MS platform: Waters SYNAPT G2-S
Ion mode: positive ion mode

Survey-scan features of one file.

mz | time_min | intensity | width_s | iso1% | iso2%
532.923 | 20.84 | 6.4e2 | 3 | - | -
447.244 | 20.87 | 6.4e2 | 11 | - | -
332.325 | 20.87 | 4.9e2 | 7 | - | -
360.356 | 20.87 | 6.6e2 | 13 | - | -
420.962 | 20.92 | 5.6e2 | 3 | - | -
180.975 | 20.93 | 7.1e2 | 27 | - | -
182.187 | 20.95 | 2.2e3 | 9 | - | -
491.269 | 20.96 | 5.6e2 | 7 | - | -
415.204 | 21.00 | 5.5e2 | 6 | 35 | -
59.060 | 21.00 | 4.7e2 | 9 | - | -
473.256 | 21.00 | 4.2e3 | 5 | 33 | 4
414.350 | 21.00 | 8.6e2 | 7 | - | -
170.126 | 21.00 | 7.0e2 | 7 | - | -
285.330 | 21.07 | 1.4e3 | 88 | - | -
503.416 | 21.08 | 5.2e2 | 2 | - | -
170.126 | 21.09 | 8.0e2 | 39 | - | -
337.351 | 21.09 | 5.6e2 | 9 | - | -
292.222 | 21.09 | 6.5e2 | 5 | 22 | -
111.090 | 21.10 | 8.3e2 | 42 | - | -
180.976 | 21.11 | 4.7e2 | 3 | - | -
102.967 | 21.12 | 4.6e2 | 8 | - | -
386.740 | 21.15 | 6.4e2 | 3 | - | -
230.244 | 21.16 | 4.7e2 | 7 | - | -
447.245 | 21.16 | 6.5e2 | 11 | 25 | -
230.247 | 21.17 | 4.6e2 | 3 | - | -
180.975 | 21.21 | 5.7e2 | 7 | - | -
576.274 | 21.21 | 2.0e3 | 6 | - | -
534.245 | 21.22 | 6.6e3 | 6 | 29 | -
517.218 | 21.22 | 9.0e2 | 5 | 32 | -
540.204 | 21.22 | 4.8e2 | 2 | - | -
575.271 | 21.22 | 7.2e3 | 6 | - | -
577.273 | 21.22 | 5.5e2 | 3 | - | -
262.977 | 21.23 | 4.6e2 | 3 | - | -
539.201 | 21.24 | 1.4e3 | 5 | - | -
129.101 | 21.29 | 4.5e2 | 3 | - | -
325.208 | 21.30 | 4.5e2 | 3 | - | -
288.248 | 21.33 | 9.6e2 | 5 | - | -
447.246 | 21.33 | 5.1e2 | 4 | - | -
230.244 | 21.36 | 9.4e2 | 20 | - | -
414.350 | 21.36 | 1.2e3 | 12 | - | -
866.178 | 21.38 | 4.9e2 | 4 | - | -
880.158 | 21.39 | 9.9e2 | 9 | 42 | -
702.524 | 21.41 | 4.7e2 | 5 | 47 | -
880.165 | 21.42 | 5.8e2 | 1 | - | -
854.107 | 21.42 | 5.1e2 | 6 | - | -
240.228 | 21.43 | 1.6e3 | 18 | - | -
503.311 | 21.43 | 4.8e2 | 2 | - | -
491.268 | 21.44 | 6.0e2 | 2 | - | -
291.132 | 21.45 | 5.5e2 | 13 | - | -
301.280 | 21.47 | 2.3e3 | 14 | - | -
354.279 | 21.48 | 7.0e2 | 5 | - | -
868.121 | 21.48 | 5.1e2 | 5 | 26 | -
302.283 | 21.49 | 6.9e2 | 5 | - | -
260.954 | 21.53 | 4.5e2 | 2 | - | -
567.318 | 21.60 | 4.4e2 | 5 | - | -
593.186 | 21.61 | 6.6e2 | 3 | - | -
517.202 | 21.61 | 1.0e3 | 4 | - | -
170.127 | 21.61 | 6.5e2 | 2 | - | -
495.220 | 21.62 | 9.1e3 | 5 | 22 | 7
341.087 | 21.62 | 1.6e3 | 6 | 16 | -
517.198 | 21.62 | 1.0e3 | 4 | - | -
348.320 | 21.62 | 4.9e2 | 10 | - | -
491.271 | 21.62 | 4.5e2 | 2 | - | -
447.244 | 21.62 | 6.0e2 | 7 | - | -
291.132 | 21.63 | 6.3e2 | 2 | - | -
658.497 | 21.65 | 7.6e2 | 3 | - | -
262.977 | 21.65 | 4.9e2 | 10 | - | -
329.245 | 21.66 | 1.1e3 | 17 | - | -
372.323 | 21.67 | 5.1e2 | 5 | - | -
702.527 | 21.67 | 4.5e2 | 2 | - | -
268.259 | 21.67 | 2.3e3 | 6 | 24 | -
371.320 | 21.68 | 1.9e3 | 5 | - | -
503.311 | 21.71 | 4.6e2 | 3 | - | -
303.202 | 21.76 | 8.7e2 | 2 | 22 | -
244.223 | 21.76 | 4.6e2 | 5 | - | -
854.109 | 21.78 | 4.9e2 | 2 | - | -
526.421 | 21.79 | 8.3e2 | 2 | - | -
852.123 | 21.79 | 4.4e2 | 1 | - | -
702.520 | 21.80 | 4.8e2 | 3 | - | -
746.546 | 21.80 | 4.8e2 | 6 | - | -
420.963 | 21.81 | 4.7e2 | 2 | - | -
290.884 | 21.82 | 4.7e2 | 3 | - | -
503.316 | 21.83 | 4.8e2 | 5 | - | -
291.132 | 21.84 | 6.4e2 | 8 | 26 | -
482.399 | 21.84 | 5.7e2 | 7 | - | -
702.523 | 21.84 | 6.6e2 | 2 | - | -
170.126 | 21.87 | 7.8e2 | 5 | - | -
854.116 | 21.87 | 6.5e2 | 4 | - | -
503.418 | 21.88 | 5.6e2 | 3 | 45 | -
854.137 | 21.89 | 5.2e2 | 2 | - | -
790.090 | 21.89 | 1.4e3 | 8 | 31 | -
491.269 | 21.89 | 6.4e2 | 7 | - | -
338.960 | 21.89 | 4.7e2 | 2 | - | -
854.099 | 21.89 | 4.5e2 | 2 | - | -
59.060 | 21.90 | 6.5e2 | 3 | - | -
333.328 | 21.90 | 4.8e2 | 1 | - | -
414.351 | 21.90 | 9.6e2 | 14 | - | -
868.123 | 21.90 | 4.6e2 | 3 | - | -
746.550 | 21.90 | 4.6e2 | 3 | - | -
433.266 | 21.91 | 4.9e2 | 6 | - | -
455.248 | 21.92 | 7.1e2 | 6 | - | -
491.318 | 21.94 | 3.4e3 | 6 | 34 | 13
303.205 | 21.94 | 2.0e3 | 6 | 22 | -
403.531 | 21.94 | 5.0e2 | 7 | - | -
806.055 | 21.94 | 2.0e3 | 11 | 28 | -
415.255 | 21.94 | 9.6e2 | 5 | 25 | -
620.281 | 21.94 | 6.8e2 | 3 | - | -
799.113 | 21.94 | 6.6e2 | 3 | - | -
768.109 | 21.94 | 2.3e4 | 12 | 22 | 9
492.316 | 21.94 | 6.2e2 | 3 | 49 | -
661.306 | 21.94 | 5.1e2 | 2 | - | -
771.111 | 21.94 | 5.0e2 | 4 | - | -
766.090 | 21.94 | 4.5e2 | 9 | - | -
890.075 | 21.95 | 7.1e2 | 7 | 30 | -
852.128 | 21.98 | 7.5e3 | 12 | - | -
854.126 | 21.98 | 1.3e3 | 6 | - | -
782.088 | 21.98 | 6.9e2 | 10 | - | -
832.103 | 21.98 | 6.1e2 | 6 | - | -
829.094 | 21.98 | 5.0e2 | 4 | - | -
799.120 | 21.99 | 5.8e2 | 2 | - | -
874.108 | 22.00 | 6.0e2 | 6 | 42 | -
766.096 | 22.00 | 5.4e2 | 4 | - | -
908.190 | 22.00 | 7.9e2 | 8 | - | -
853.131 | 22.01 | 2.4e3 | 10 | - | -
331.209 | 22.01 | 5.9e2 | 4 | 39 | -
570.451 | 22.02 | 5.3e2 | 3 | - | -
810.118 | 22.03 | 1.1e4 | 12 | - | -
799.113 | 22.03 | 7.3e2 | 4 | - | -
446.261 | 22.03 | 6.4e2 | 2 | - | -
514.400 | 22.03 | 5.2e2 | 8 | 39 | -
832.097 | 22.05 | 1.0e3 | 9 | - | -
811.121 | 22.05 | 3.1e3 | 12 | - | -
832.107 | 22.05 | 6.4e2 | 2 | - | -
848.065 | 22.06 | 1.2e3 | 10 | - | -
807.061 | 22.06 | 5.5e2 | 2 | - | -
812.119 | 22.06 | 1.2e3 | 9 | - | -
447.247 | 22.07 | 7.0e2 | 3 | 23 | -
854.118 | 22.07 | 5.4e2 | 3 | - | -
890.076 | 22.07 | 5.3e2 | 4 | - | -
816.099 | 22.07 | 4.6e2 | 2 | - | -
240.228 | 22.10 | 5.2e2 | 6 | - | -
514.401 | 22.10 | 4.5e2 | 5 | - | -
658.497 | 22.11 | 9.7e2 | 20 | - | -
195.181 | 22.12 | 5.7e2 | 5 | - | -
799.114 | 22.12 | 5.7e2 | 6 | - | -
816.091 | 22.12 | 4.7e2 | 5 | - | -
812.120 | 22.13 | 6.0e2 | 4 | - | -
614.472 | 22.14 | 8.6e2 | 19 | - | -
853.141 | 22.17 | 5.3e2 | 2 | - | -
414.352 | 22.18 | 4.6e2 | 4 | - | -
523.292 | 22.21 | 7.9e2 | 9 | - | -
290.883 | 22.21 | 4.5e2 | 5 | - | -
853.136 | 22.23 | 4.8e2 | 3 | - | -
514.232 | 22.23 | 4.5e2 | 4 | - | -
385.288 | 22.24 | 5.3e2 | 2 | - | -
868.119 | 22.24 | 4.9e2 | 2 | - | -
447.247 | 22.26 | 7.1e2 | 1 | - | -
824.127 | 22.27 | 5.9e2 | 1 | - | -
514.232 | 22.28 | 5.1e2 | 7 | - | -
570.447 | 22.29 | 1.0e3 | 13 | - | -
513.230 | 22.29 | 2.2e3 | 15 | - | -
491.269 | 22.30 | 7.9e2 | 4 | - | -
571.451 | 22.31 | 5.7e2 | 5 | - | -
338.962 | 22.31 | 5.4e2 | 16 | - | -
446.262 | 22.31 | 4.7e2 | 3 | - | -
862.074 | 22.34 | 8.0e2 | 4 | - | -
482.396 | 22.35 | 8.4e2 | 15 | 32 | -
846.117 | 22.35 | 7.0e2 | 2 | - | -
294.247 | 22.36 | 5.1e2 | 1 | - | -
290.884 | 22.36 | 4.9e2 | 1 | 56 | -
570.448 | 22.36 | 9.9e2 | 3 | - | -
866.180 | 22.36 | 4.8e2 | 5 | - | -
415.254 | 22.38 | 5.8e2 | 2 | - | -
514.234 | 22.39 | 6.3e2 | 6 | - | -
614.474 | 22.40 | 4.7e2 | 7 | - | -
294.249 | 22.41 | 2.1e3 | 5 | 19 | -
526.421 | 22.41 | 9.5e2 | 23 | - | -
431.545 | 22.41 | 4.5e2 | 1 | - | -
863.080 | 22.42 | 5.9e2 | 8 | - | -
826.134 | 22.45 | 2.2e3 | 8 | 19 | -
852.119 | 22.45 | 4.9e2 | 5 | - | -
431.542 | 22.46 | 5.4e2 | 3 | - | -
843.106 | 22.46 | 4.6e2 | 5 | 56 | -
824.133 | 22.47 | 2.1e4 | 10 | 28 | -
846.113 | 22.47 | 1.7e3 | 8 | 37 | -
862.079 | 22.47 | 1.7e3 | 7 | 23 | -
827.141 | 22.47 | 5.4e2 | 2 | - | -
503.311 | 22.48 | 5.5e2 | 5 | - | -
372.304 | 22.48 | 7.0e2 | 4 | - | -
852.121 | 22.52 | 5.3e2 | 2 | - | -
842.274 | 22.53 | 8.5e2 | 2 | - | -
338.961 | 22.53 | 4.7e2 | 7 | - | -
291.132 | 22.54 | 6.7e2 | 16 | - | -
858.122 | 22.54 | 5.8e2 | 1 | - | -
300.284 | 22.54 | 4.9e2 | 4 | - | -
515.337 | 22.56 | 5.2e2 | 2 | - | -
843.280 | 22.57 | 5.5e2 | 7 | - | -
842.276 | 22.58 | 1.8e3 | 6 | - | -
515.339 | 22.60 | 6.8e2 | 2 | - | -
437.543 | 22.61 | 8.2e2 | 2 | - | -
